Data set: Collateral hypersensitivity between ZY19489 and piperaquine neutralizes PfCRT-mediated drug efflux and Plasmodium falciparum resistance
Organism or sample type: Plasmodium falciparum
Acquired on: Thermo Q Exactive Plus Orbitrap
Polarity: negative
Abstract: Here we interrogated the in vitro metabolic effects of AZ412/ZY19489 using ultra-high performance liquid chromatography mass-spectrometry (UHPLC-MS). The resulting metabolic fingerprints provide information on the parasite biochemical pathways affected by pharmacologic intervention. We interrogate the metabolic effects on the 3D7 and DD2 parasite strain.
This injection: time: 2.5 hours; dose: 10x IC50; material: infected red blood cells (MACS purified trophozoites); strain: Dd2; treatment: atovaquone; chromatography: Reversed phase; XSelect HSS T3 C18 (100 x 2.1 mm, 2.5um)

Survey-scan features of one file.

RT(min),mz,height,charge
0.64,300.127,9.1e4,-
0.81,187.010,2.5e5,1
0.81,202.026,1.3e5,1
0.85,283.029,1.8e5,-
0.89,209.004,3.4e5,1
0.93,141.030,1.0e5,-
1.06,141.029,1.7e5,-
1.06,141.000,1.2e5,-
1.08,141.034,1.0e5,-
1.09,455.014,2.1e5,-
1.09,140.999,1.0e5,-
1.12,141.006,1.2e5,-
1.13,447.035,7.5e4,-
1.14,141.033,9.8e4,-
1.14,365.032,9.4e4,-
1.15,470.988,1.0e5,-
1.17,373.011,3.7e5,1
1.17,537.017,1.9e5,-
1.17,619.020,1.4e5,-
1.17,145.098,1.1e5,-
1.17,227.101,9.9e4,-
1.18,238.994,6.7e5,1
1.18,127.001,6.3e5,-
1.18,169.048,5.9e5,1
1.18,291.008,5.1e5,-
1.18,797.042,4.4e5,1
1.18,582.980,3.9e5,1
1.18,500.977,3.3e5,1
1.18,127.997,2.1e5,-
1.18,336.971,2.0e5,-
1.18,333.055,1.6e5,-
1.18,251.051,1.5e5,-
1.18,388.985,1.3e5,-
1.18,415.058,1.1e5,-
1.18,306.981,9.7e4,-
1.18,701.024,9.1e4,-
1.19,664.984,3.8e5,1
1.19,418.974,3.3e5,-
1.19,746.987,2.9e5,1
1.19,552.991,1.2e5,-
1.19,497.060,8.3e4,-
1.19,634.994,7.5e4,-
1.19,131.083,7.2e4,-
1.20,236.065,2.4e5,-
1.20,430.068,1.2e5,-
1.20,512.071,8.7e4,-
1.20,594.075,7.7e4,-
1.21,184.059,4.4e5,-
1.21,102.056,3.4e5,-
1.21,255.108,2.2e5,-
1.21,263.097,1.8e5,-
1.21,348.065,1.8e5,-
1.21,266.062,1.8e5,-
1.21,250.166,1.6e5,-
1.21,337.111,1.1e5,-
1.21,419.114,7.7e4,-
1.22,173.104,4.4e5,1
1.22,154.062,4.4e5,-
1.24,217.003,1.3e5,-
1.25,156.028,2.8e5,-
1.25,295.052,1.4e5,-
1.25,268.041,9.7e4,-
1.25,238.031,7.5e4,-
1.25,324.203,7.3e4,-
1.26,213.049,4.6e5,1
1.26,186.038,4.5e5,-
1.26,309.068,2.1e5,-
1.26,170.043,1.4e5,-
1.26,391.071,9.1e4,-
1.27,227.065,7.3e5,1
1.27,272.086,1.0e5,-
1.27,200.054,9.6e4,-
1.28,104.035,4.1e5,-
1.28,401.098,2.9e5,1
1.28,364.116,1.4e5,-
1.28,88.040,1.1e5,-
1.28,305.079,1.1e5,-
1.28,313.113,1.1e5,-
1.28,113.036,9.3e4,-
1.28,299.097,8.9e4,-
1.28,254.088,8.8e4,-
1.29,284.099,5.1e5,1
1.29,405.143,4.7e5,1
1.29,311.110,2.4e5,-
1.29,391.127,1.7e5,-
1.29,268.104,1.1e5,-
1.29,286.114,9.4e4,-
1.29,487.146,8.1e4,-
1.30,118.051,4.0e5,-
1.30,298.114,3.2e5,1
1.30,300.130,1.0e5,-
1.31,383.161,5.5e5,1
1.31,335.069,2.0e5,1
1.31,327.141,1.9e5,-
1.31,369.145,9.5e4,-
1.32,89.024,6.4e5,-
1.32,130.051,3.0e5,-
1.32,321.080,2.2e5,1
1.32,225.062,1.8e5,-
1.32,513.146,1.5e5,1
